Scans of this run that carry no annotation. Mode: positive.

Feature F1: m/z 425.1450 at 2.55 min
Intense: 167.064 280.152 185.074 262.098
Moderate: 195.057 347.823 168.070 95.087 139.049 367.827

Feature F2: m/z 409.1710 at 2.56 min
Intense: 409.171
Moderate: 338.858 356.863 307.867
Faint: 357.863 323.248 247.889 309.896 151.999 287.852

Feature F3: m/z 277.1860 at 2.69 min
Intense: 179.109 235.176 150.919 132.908 133.913 149.911 236.175
Moderate: 219.142 163.080 180.113

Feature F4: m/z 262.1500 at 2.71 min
Intense: 246.119 262.151 247.124
Moderate: 203.135 187.104 232.103 186.097 188.112 146.100
Faint: 117.065

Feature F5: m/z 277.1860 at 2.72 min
Intense: 179.111 235.175
Moderate: 180.113 236.181 219.143 217.164 163.080 123.051 129.075 133.913

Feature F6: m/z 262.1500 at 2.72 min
Intense: 246.118 247.125 262.150
Moderate: 203.136 187.104 232.102 186.096
Faint: 146.102 248.129 188.111

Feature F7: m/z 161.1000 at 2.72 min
Intense: 131.053 121.069 105.073 145.069 103.058 91.058 117.073 77.042 127.058 128.066

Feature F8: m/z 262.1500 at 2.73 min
Intense: 246.119 247.124 262.150
Moderate: 187.105 203.135 232.102 186.095
Faint: 202.127 206.084 172.079

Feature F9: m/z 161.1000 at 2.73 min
Intense: 131.053 103.057 145.069 105.074 121.068 91.057 146.076 115.058 77.042 117.073

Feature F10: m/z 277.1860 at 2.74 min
Intense: 179.111 235.174
Moderate: 236.178 219.142 217.163 180.114 163.079 129.073 123.047
Faint: 135.082

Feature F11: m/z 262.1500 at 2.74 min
Intense: 246.118 247.126 262.150
Moderate: 187.103 203.136 186.096 232.102 146.100 188.108
Faint: 202.128

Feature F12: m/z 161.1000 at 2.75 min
Intense: 131.054 145.070 121.070 105.074 91.058 103.058 77.042 115.058 127.059 146.077

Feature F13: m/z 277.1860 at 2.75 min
Intense: 179.112 235.176
Moderate: 219.143 180.115 236.178 131.090 217.164 123.048 163.081 91.058

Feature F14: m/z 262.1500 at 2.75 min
Intense: 246.118 247.124 262.150
Moderate: 203.136 187.103 232.102 186.096 146.099
Faint: 202.128 248.128

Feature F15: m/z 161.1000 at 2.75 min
Intense: 131.053 115.058 121.068 105.074 145.069 103.057 91.058 146.077 127.059 128.065

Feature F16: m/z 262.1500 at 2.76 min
Intense: 246.118 247.124 262.151
Moderate: 187.103 203.136 232.103 186.096 188.110
Faint: 146.100 202.129

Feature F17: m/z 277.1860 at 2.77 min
Intense: 235.175 179.112
Moderate: 236.179 219.144 123.048 180.116 217.164 163.079 131.090 105.073

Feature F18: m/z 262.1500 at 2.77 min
Intense: 246.118 247.124 262.150
Moderate: 203.136 187.103 232.104 186.096
Faint: 248.130 146.099 202.127

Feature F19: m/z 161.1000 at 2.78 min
Intense: 131.053 105.073 121.068 103.057 115.057 145.069 146.076 128.065 77.042 91.058

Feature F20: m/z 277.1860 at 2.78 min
Intense: 179.111 235.174
Moderate: 236.180 219.144 217.162 133.915 180.114 123.048 163.081 131.086

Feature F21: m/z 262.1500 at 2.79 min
Intense: 246.118 247.124 262.150
Moderate: 187.104 203.135 186.096 232.102
Faint: 206.086 188.110 160.114

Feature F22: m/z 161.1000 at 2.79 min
Intense: 131.053 103.058 145.068 91.058 121.069 105.073 128.066 77.042 115.058 117.073

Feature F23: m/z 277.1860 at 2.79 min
Intense: 235.175 179.112
Moderate: 132.903 180.116 219.141 149.911 133.915 150.918 217.162 131.090

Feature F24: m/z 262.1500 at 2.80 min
Intense: 246.118 247.124 262.151
Moderate: 232.103 187.100 203.135 186.095
Faint: 173.091 146.101 145.095

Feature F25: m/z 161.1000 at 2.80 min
Intense: 131.053 121.069 105.073 145.070 115.057 77.042 91.059 146.078 117.074 103.058

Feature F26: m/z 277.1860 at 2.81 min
Intense: 179.111 235.173 132.908 133.916 150.919
Moderate: 149.910 119.083 217.166 131.091 123.047

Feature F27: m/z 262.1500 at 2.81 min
Intense: 246.118 247.124 262.150 186.095
Moderate: 232.098 202.129 187.107 248.130 203.135 144.048

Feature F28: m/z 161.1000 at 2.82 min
Intense: 131.053 121.069 103.059 146.073 145.069 105.071 91.056 117.074 115.056
Moderate: 132.053

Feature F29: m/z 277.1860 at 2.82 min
Intense: 235.175 179.111 132.907 133.917 149.910 167.922 167.064 150.915 151.928
Moderate: 195.916

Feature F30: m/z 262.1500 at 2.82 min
Intense: 246.120 247.127 262.148 232.101
Moderate: 144.050 203.134 187.103 169.093 248.121 117.069

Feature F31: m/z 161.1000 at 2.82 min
Intense: 131.054 145.066 117.074 146.076 91.057 128.069 105.070 127.058 77.043 115.061

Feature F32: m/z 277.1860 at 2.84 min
Intense: 133.917 179.116 149.911 235.175 132.908 167.922 150.915 167.065 219.130 249.121

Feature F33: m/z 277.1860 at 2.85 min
Intense: 133.917 235.174 149.911 167.921 150.920 132.906 151.928 179.105 218.920 167.067

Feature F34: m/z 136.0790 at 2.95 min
Intense: 80.977
Moderate: 91.057 98.988 77.040 90.047
Faint: 93.082 115.151 113.046 120.045 107.053

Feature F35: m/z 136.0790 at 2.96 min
Intense: 80.976 98.988
Moderate: 91.057 62.968 66.044
Faint: 119.041 63.008 77.044 92.059 98.967

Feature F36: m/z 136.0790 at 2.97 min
Intense: 80.976 98.986
Moderate: 91.058 79.055 77.041
Faint: 62.968 107.056 65.038 92.062 116.056

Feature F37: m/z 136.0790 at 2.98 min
Intense: 80.977 91.058 98.986
Moderate: 107.055 77.042
Faint: 65.041 118.065

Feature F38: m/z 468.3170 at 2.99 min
Intense: 184.078 104.110 125.003 86.100
Moderate: 98.989 105.113 285.252
Faint: 166.066 87.107 185.079

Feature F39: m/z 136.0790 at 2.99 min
Intense: 80.977
Moderate: 98.986 107.053 62.966 65.041 91.051
Faint: 91.059 94.030 93.068 91.062

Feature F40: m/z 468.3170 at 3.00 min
Intense: 184.078 104.111 125.004 86.100
Moderate: 166.067
Faint: 98.988 185.082 95.090 285.249 71.077

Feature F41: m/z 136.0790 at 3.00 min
Intense: 80.977
Moderate: 98.984 91.057 98.993 89.041 62.968
Faint: 77.041 93.040 134.066 65.040

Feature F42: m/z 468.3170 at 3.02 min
Intense: 184.078 104.110 125.005 86.100
Moderate: 98.987 166.068 285.250
Faint: 185.083 71.077 186.074

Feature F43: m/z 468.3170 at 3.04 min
Intense: 184.078 104.110 125.005 86.099
Moderate: 87.103
Faint: 285.244 185.081 98.980 111.121 125.140

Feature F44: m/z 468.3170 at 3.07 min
Intense: 184.077 104.110 125.006 86.099
Faint: 166.068 349.815 185.078 286.247 95.090 195.125

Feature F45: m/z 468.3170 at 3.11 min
Intense: 184.077 104.112 125.002
Moderate: 86.105 98.987 349.818 360.343 287.853 184.042 184.107

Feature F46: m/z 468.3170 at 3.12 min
Intense: 184.080 104.111 86.101
Moderate: 125.003 169.086 185.078 381.841 360.334 285.252 166.066

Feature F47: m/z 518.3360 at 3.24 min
Intense: 184.079 125.004 104.111
Moderate: 60.083 179.084 476.809 119.026 311.112 93.070 81.072

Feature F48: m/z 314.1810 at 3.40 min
Intense: 271.092 243.098 242.085 216.085 278.886
Moderate: 106.090 168.062 215.074 253.090 272.103

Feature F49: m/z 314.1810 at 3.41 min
Intense: 271.091 242.089 243.097 226.066 227.886
Moderate: 189.071 210.886 190.074 215.084 253.085

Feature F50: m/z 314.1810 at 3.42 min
Intense: 271.091 242.088 243.099
Moderate: 253.078 198.938 198.923 278.886 217.087 254.921 215.080

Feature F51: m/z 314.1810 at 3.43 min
Intense: 271.092 243.098 242.087 289.105 88.079
Moderate: 272.098 278.883 252.063 215.084 227.891

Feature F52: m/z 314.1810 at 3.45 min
Intense: 271.093 243.097 242.090 216.084 229.898 209.877 272.097
Moderate: 253.082 106.093 242.070

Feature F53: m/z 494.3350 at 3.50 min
Intense: 184.077 104.110 125.002 86.101
Moderate: 311.273 184.098 166.069 87.102 185.083
Faint: 317.865

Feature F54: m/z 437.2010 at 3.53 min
Intense: 437.200
Moderate: 303.120 153.996
Faint: 274.118 291.081 334.049 180.081 180.094 185.136 336.874

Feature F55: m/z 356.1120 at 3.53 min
Intense: 310.104 282.109 281.100 255.097
Moderate: 311.108 283.111 155.067 256.104 154.070 309.093

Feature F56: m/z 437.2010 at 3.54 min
Intense: 437.202
Moderate: 367.248 117.144 179.958 404.272 307.199 104.055 308.111 91.059 164.112

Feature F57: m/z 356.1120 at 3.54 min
Intense: 310.104 282.109 255.097 281.102
Moderate: 311.107 155.065 283.111 256.100 254.088 309.097

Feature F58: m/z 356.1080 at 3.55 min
Intense: 310.104 282.108 255.098 281.101
Moderate: 155.065 311.103 283.107 309.092 256.100
Faint: 280.095

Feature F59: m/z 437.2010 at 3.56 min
Intense: 437.205 303.130
Moderate: 299.270 146.069 110.077 92.051
Faint: 408.174 98.991 105.047 301.098

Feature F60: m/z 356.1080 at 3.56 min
Intense: 310.105 282.108 281.100 255.099
Moderate: 311.110 256.099 155.065 283.113 284.089 154.069

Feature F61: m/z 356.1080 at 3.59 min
Intense: 310.104 282.108 255.098 281.102 311.107
Moderate: 155.065 260.889 211.055 254.091 283.106

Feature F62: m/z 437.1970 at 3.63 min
Intense: 146.063
Moderate: 158.067 84.085 289.104 273.104 394.144 130.069 147.071 154.067 210.095

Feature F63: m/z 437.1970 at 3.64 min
Intense: 146.065 195.178 158.068 300.112
Moderate: 118.060 282.089 140.117 205.083 147.060 185.080

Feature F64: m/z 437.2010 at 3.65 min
Intense: 437.203
Moderate: 146.065 303.131 158.103
Faint: 121.097 182.000 130.065 64.952 151.053 247.088

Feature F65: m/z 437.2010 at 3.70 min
Intense: 437.201
Moderate: 146.065 159.076 229.067 150.028 303.122
Faint: 304.859 351.176 130.067 366.304

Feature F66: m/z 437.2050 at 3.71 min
Intense: 363.835 156.080 235.116 429.969 133.102 303.132 191.928 254.273 95.062 210.195

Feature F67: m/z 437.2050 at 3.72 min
Intense: 437.200
Moderate: 146.065 378.844 364.308 303.125 252.247 282.204 157.063 348.034
Faint: 303.137

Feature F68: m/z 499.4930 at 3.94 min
Intense: 88.079 242.254
Moderate: 243.255 288.264 242.229 257.077 482.283 175.152 274.284 180.107

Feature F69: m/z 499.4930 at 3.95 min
Intense: 242.253 88.080 243.260
Moderate: 425.799 427.789
Faint: 185.138 189.151 354.324 355.914 199.228

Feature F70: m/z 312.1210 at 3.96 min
Intense: 167.065 140.054
Moderate: 185.075 168.067
Faint: 141.056 211.878 278.885 210.878 186.081

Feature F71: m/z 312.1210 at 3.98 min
Intense: 167.065 140.054
Moderate: 185.077 168.069
Faint: 141.055 210.879 211.877 186.076 113.043 114.038

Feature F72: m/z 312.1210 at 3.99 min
Intense: 167.065 140.054
Moderate: 185.074 168.069 141.056
Faint: 186.075 211.878 230.885

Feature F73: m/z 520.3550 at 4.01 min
Intense: 184.077 104.111
Moderate: 86.098 98.983 125.003
Faint: 81.072 182.163 142.125 425.799 105.109

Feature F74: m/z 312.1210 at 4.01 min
Intense: 167.065 140.054
Moderate: 185.079 168.066 211.874
Faint: 141.059 210.883 229.885 209.877 278.886

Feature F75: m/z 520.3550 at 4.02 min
Intense: 184.078 104.109 86.101
Moderate: 125.005 104.115 185.080
Faint: 98.982 81.072 407.797 427.778

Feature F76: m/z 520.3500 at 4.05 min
Intense: 184.077 104.110 125.002 86.101
Faint: 185.088 166.069 98.988 115.058 125.086 297.289

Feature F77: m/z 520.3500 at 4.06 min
Intense: 184.078 104.113 86.099
Moderate: 98.983 166.066 125.007
Faint: 321.208 185.081 186.085 87.100

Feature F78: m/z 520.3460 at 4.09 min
Intense: 184.078 104.112 71.072 125.004 86.099
Moderate: 264.102 181.033 126.005 437.814 84.084

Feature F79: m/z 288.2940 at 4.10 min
Intense: 213.053 173.036 186.044
Moderate: 288.298 91.049 91.060 129.061 174.047 155.065 91.056

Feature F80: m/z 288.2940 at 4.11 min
Intense: 213.058 130.069 214.063 129.064 186.042
Moderate: 212.043 146.018 91.057 173.028 169.079

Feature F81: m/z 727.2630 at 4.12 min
Intense: 685.251 667.239 643.240 638.195 686.244 668.242 727.256 656.204 614.199 644.234

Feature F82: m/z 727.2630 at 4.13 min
Intense: 685.253 105.037 667.243 686.253 551.177 643.238 709.250 614.201 638.206 644.237

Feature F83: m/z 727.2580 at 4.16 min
Intense: 685.249 643.236 667.242 686.255 727.259 638.199 656.216 614.196 684.246 509.166

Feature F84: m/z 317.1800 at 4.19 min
Intense: 120.084 103.057
Moderate: 121.087 119.079 93.074 167.057
Faint: 91.056 233.910 278.884 92.065

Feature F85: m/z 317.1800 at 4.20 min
Intense: 120.085
Moderate: 103.057 88.082 93.075 91.056 195.193 79.059 152.049 121.088
Faint: 131.051

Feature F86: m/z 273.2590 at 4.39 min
Intense: 230.254 212.243
Moderate: 231.258 87.061 213.245 147.915 255.248 168.977
Faint: 198.932 107.085

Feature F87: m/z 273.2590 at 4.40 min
Intense: 230.255 212.241
Moderate: 212.259 231.266 87.059 71.091 149.933 109.020 131.907 85.102

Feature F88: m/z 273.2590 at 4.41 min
Intense: 230.255 212.241 85.099
Moderate: 255.247 231.257 144.090 158.916 128.052
Faint: 106.067 128.914

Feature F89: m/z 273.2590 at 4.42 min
Intense: 230.251 231.261 212.245
Moderate: 89.065 255.243 181.919 130.055 85.101 204.239
Faint: 186.939

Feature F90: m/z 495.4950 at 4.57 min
Intense: 495.496 184.078
Moderate: 266.251
Faint: 125.004 212.243 267.253 140.111 268.271 185.082 284.267

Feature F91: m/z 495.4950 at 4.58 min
Intense: 495.498 184.078 104.110
Moderate: 86.100 125.004 266.252 284.263
Faint: 140.113 236.242 71.077

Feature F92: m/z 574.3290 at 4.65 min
Intense: 262.055 184.969 86.100 104.111
Moderate: 244.041 202.988 166.958 263.055 185.970 182.085

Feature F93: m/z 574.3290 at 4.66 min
Intense: 262.058 184.968 86.099 244.052 104.110 202.983 116.073
Moderate: 204.966 314.285 313.275

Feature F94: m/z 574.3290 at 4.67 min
Intense: 262.054 184.973 202.988 104.111 244.046 86.100
Moderate: 84.078 314.284 182.087 184.081

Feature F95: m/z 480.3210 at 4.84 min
Intense: 339.294 308.301
Moderate: 340.303 95.089 155.014 81.071 98.986 109.106 135.119 121.105

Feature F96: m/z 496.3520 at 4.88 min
Intense: 184.078 104.112 86.101 125.003
Moderate: 185.079
Faint: 256.146 258.114 165.163 166.070 478.356

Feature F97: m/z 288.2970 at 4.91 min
Intense: 249.190 233.159 203.112
Moderate: 128.052 88.083 219.145 191.111 180.819 106.087 199.943

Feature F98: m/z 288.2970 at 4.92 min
Intense: 249.192 233.159 203.108
Moderate: 217.126 86.097 173.092 191.111 234.160 250.183 219.150

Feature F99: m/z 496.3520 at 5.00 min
Intense: 184.077 470.285 104.110 86.101
Moderate: 125.004 185.084 222.064 136.068 240.107 166.068

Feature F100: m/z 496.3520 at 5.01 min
Intense: 184.077 104.111 194.031 125.004 470.289
Moderate: 86.099 471.296 470.270 182.095 471.269

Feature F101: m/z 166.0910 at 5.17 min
Intense: 103.056 77.042
Moderate: 120.088 93.075 83.934 83.065
Faint: 102.053 133.036 91.058 115.057

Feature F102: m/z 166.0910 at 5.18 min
Intense: 103.059 91.058
Moderate: 103.051 84.945 77.041 120.081 83.931 93.063 120.090 163.067

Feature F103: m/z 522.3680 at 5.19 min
Intense: 184.079 104.111 125.003
Moderate: 86.100
Faint: 185.082 98.989 166.067 105.112 87.104 339.298

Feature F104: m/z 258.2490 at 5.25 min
Intense: 212.243 230.254 71.088 72.047 240.233 128.056 85.106 57.070
Moderate: 231.262 74.060

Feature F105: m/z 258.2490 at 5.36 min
Intense: 230.253 212.239 240.235 200.940
Moderate: 119.029 198.936 147.102 107.054 118.925 155.986

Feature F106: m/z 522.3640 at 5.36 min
Intense: 184.078 104.110 125.003 86.100
Moderate: 98.986
Faint: 105.112 166.063 185.075 339.303 163.020

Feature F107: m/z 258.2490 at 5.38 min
Intense: 230.257 72.046 240.238 212.246
Moderate: 228.019 165.081 198.938 71.090 145.110 202.927

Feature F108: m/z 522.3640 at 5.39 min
Intense: 184.078 104.110 86.099
Moderate: 125.004
Faint: 105.110 104.139 185.082 264.257 265.269 166.069

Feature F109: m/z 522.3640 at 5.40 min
Intense: 184.079 104.110 125.003 86.100
Moderate: 166.067
Faint: 87.102 98.988 105.116 71.078 185.082

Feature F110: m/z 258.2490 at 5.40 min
Intense: 72.048 212.243 230.253 240.241 71.089
Moderate: 72.040 90.062 57.079 84.088 213.243

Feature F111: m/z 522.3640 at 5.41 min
Intense: 184.077 104.110 86.100 125.003
Moderate: 185.079 166.070
Faint: 105.113 95.091 264.260 374.791

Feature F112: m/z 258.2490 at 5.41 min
Intense: 212.238 72.049 230.255 240.242 128.057
Moderate: 71.089 107.064 202.929 90.058 57.073

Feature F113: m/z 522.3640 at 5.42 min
Intense: 184.078 104.111 86.099 125.005
Moderate: 166.064 105.110 185.079
Faint: 71.075 97.106 264.258

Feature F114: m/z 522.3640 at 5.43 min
Intense: 184.079 104.110 125.004 86.099
Moderate: 166.070
Faint: 98.983 185.080 121.100 230.249 71.075

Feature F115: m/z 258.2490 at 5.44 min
Intense: 230.251 72.048 212.240
Moderate: 118.925 240.239 231.260 113.136 182.918 141.075 71.088

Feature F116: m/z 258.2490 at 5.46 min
Intense: 72.048 230.253 212.244 240.236
Moderate: 71.089 182.912 85.104 86.066 131.045 136.936

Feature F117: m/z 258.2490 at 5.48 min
Intense: 230.254 72.049 212.240 240.235 213.243
Moderate: 231.262 241.231 228.235 71.087 57.070

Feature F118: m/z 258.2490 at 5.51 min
Intense: 72.047 230.253 212.240 85.103
Moderate: 240.251 230.275 241.240 73.051 62.064 244.100
